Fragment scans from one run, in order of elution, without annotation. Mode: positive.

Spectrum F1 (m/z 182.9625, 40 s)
large (> 25 %):
80.9484
small (≤ 25 %):
124.8976, 84.9603, 118.9913, 164.9390, 134.9989, 162.9934, 137.0017, 117.9907, 153.0096, 164.9212, 120.9813, 76.9284, 139.1223, 172.9776, 136.0009, 102.9705

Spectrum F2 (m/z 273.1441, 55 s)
large (> 25 %):
88.0762, 273.1468
small (≤ 25 %):
138.0548, 186.1130, 255.1333, 179.0817, 110.0603, 196.1080, 155.0818, 211.1078, 152.0705, 151.0865, 98.0605, 255.0903, 170.0815, 164.0707, 166.0499, 100.0760, 136.0754, 142.0975, 255.1121, 114.0915, 141.0656, 84.0813, 108.0810, 126.0554, 229.0843, 154.0864

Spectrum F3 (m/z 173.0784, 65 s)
large (> 25 %):
155.0637, 173.0782, 158.0508
small (≤ 25 %):
100.0220, 141.0480, 140.0402, 111.0919, 114.0375, 124.0217, 149.9403, 109.0762, 105.0035, 90.9038

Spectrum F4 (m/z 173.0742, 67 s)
large (> 25 %):
155.0636, 173.0782, 158.0507
small (≤ 25 %):
140.0402, 100.0219, 141.0480, 111.0919, 114.0375, 121.0761, 149.9404, 124.0217, 109.0763, 81.0578, 139.0322

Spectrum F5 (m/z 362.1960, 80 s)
large (> 25 %):
362.1984
small (≤ 25 %):
344.1189, 344.1912, 110.0605, 317.1213, 164.0706, 327.1029, 317.1601, 94.9197, 279.0050, 322.2442, 345.1042, 99.0919

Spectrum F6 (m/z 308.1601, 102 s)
large (> 25 %):
308.1571, 262.1551, 263.1388
small (≤ 25 %):
217.1335, 290.1468, 291.1347, 290.1112, 245.1286, 235.1447, 202.1228, 246.1127, 291.0989, 146.0604, 263.1089, 212.1073, 167.0816, 248.1034, 126.0554, 262.1819, 189.1382, 230.0810, 202.0854, 221.0930, 176.1073, 178.0862, 248.1274, 218.1189, 235.1072

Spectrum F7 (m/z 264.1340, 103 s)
large (> 25 %):
167.0815, 219.1130, 236.1396, 181.0972, 247.1072, 246.1151, 202.1225
small (≤ 25 %):
208.1443, 204.1022, 191.1180, 162.0915, 176.1071, 205.0977, 228.1016, 206.0820, 136.0755, 160.0756, 98.0604, 177.1023, 218.1152, 220.1095, 164.0705, 246.1506, 191.0815, 219.0788, 220.1463, 148.0757, 176.0707

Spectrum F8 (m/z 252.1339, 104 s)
large (> 25 %):
252.1318, 207.1129
small (≤ 25 %):
235.1076, 224.1395, 220.0828, 193.0971, 179.1176, 136.0619, 234.1136, 169.0973, 150.0916, 164.1073, 165.1026, 207.0770, 190.1233, 234.1263, 210.1236, 124.0761, 127.0867, 136.0757, 179.0820, 163.1227, 138.0552, 113.0714, 146.0962, 141.0660, 186.1276, 234.0883

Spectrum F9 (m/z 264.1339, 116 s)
large (> 25 %):
167.0815, 236.1397, 219.1128, 246.1151, 247.1077, 202.1227, 204.0992, 181.0965, 208.1441, 191.1183
small (≤ 25 %):
176.1069, 205.0975, 136.0756, 201.1023, 219.0773, 203.1179, 228.1020, 98.0605, 124.0759, 139.0872, 164.0705, 153.0658, 178.0861, 162.0912, 246.0882, 148.0755, 206.0808, 200.1072

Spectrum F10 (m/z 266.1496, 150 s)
large (> 25 %):
266.1475
small (≤ 25 %):
221.1282, 249.1238, 208.1331, 248.1372, 238.1549, 150.0912, 251.0231, 221.0922, 179.1175, 124.0762, 207.1125, 164.1065, 193.1342, 230.1180, 167.0818, 178.0860, 224.1394, 249.0876, 169.0973, 160.1121, 193.0973, 248.1089, 248.1658, 204.1385, 165.1026, 139.0867, 178.1228

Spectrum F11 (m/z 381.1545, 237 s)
large (> 25 %):
381.1522, 363.1437, 345.1338, 299.1280, 317.1389, 364.1413, 229.1221, 257.1173, 173.0961
small (≤ 25 %):
346.1314, 135.0803, 211.1113, 187.1116, 109.0650, 161.0958, 215.1070, 243.1007, 213.0908, 345.1712, 285.1122, 201.0909, 189.0908, 327.1229, 271.1327, 123.0806, 203.1066, 239.1070, 253.1223

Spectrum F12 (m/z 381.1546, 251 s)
large (> 25 %):
381.1523, 363.1441, 345.1339, 299.1281, 317.1390, 215.1069, 364.1422, 257.1175, 346.1326, 173.0959, 187.1114, 211.1118, 123.0805, 271.1328, 229.1223, 147.0803
small (≤ 25 %):
119.0857, 239.1071, 285.1129, 327.1222, 201.0910, 175.0752, 303.1234, 109.0648, 171.1172, 243.1377, 189.0909, 335.1508

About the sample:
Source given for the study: environmental samples
MS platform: Q Exactive
Preparation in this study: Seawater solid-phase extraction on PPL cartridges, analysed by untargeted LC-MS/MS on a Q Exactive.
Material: coastal sea water DOM
Extract: PPL solid-phase extraction
Data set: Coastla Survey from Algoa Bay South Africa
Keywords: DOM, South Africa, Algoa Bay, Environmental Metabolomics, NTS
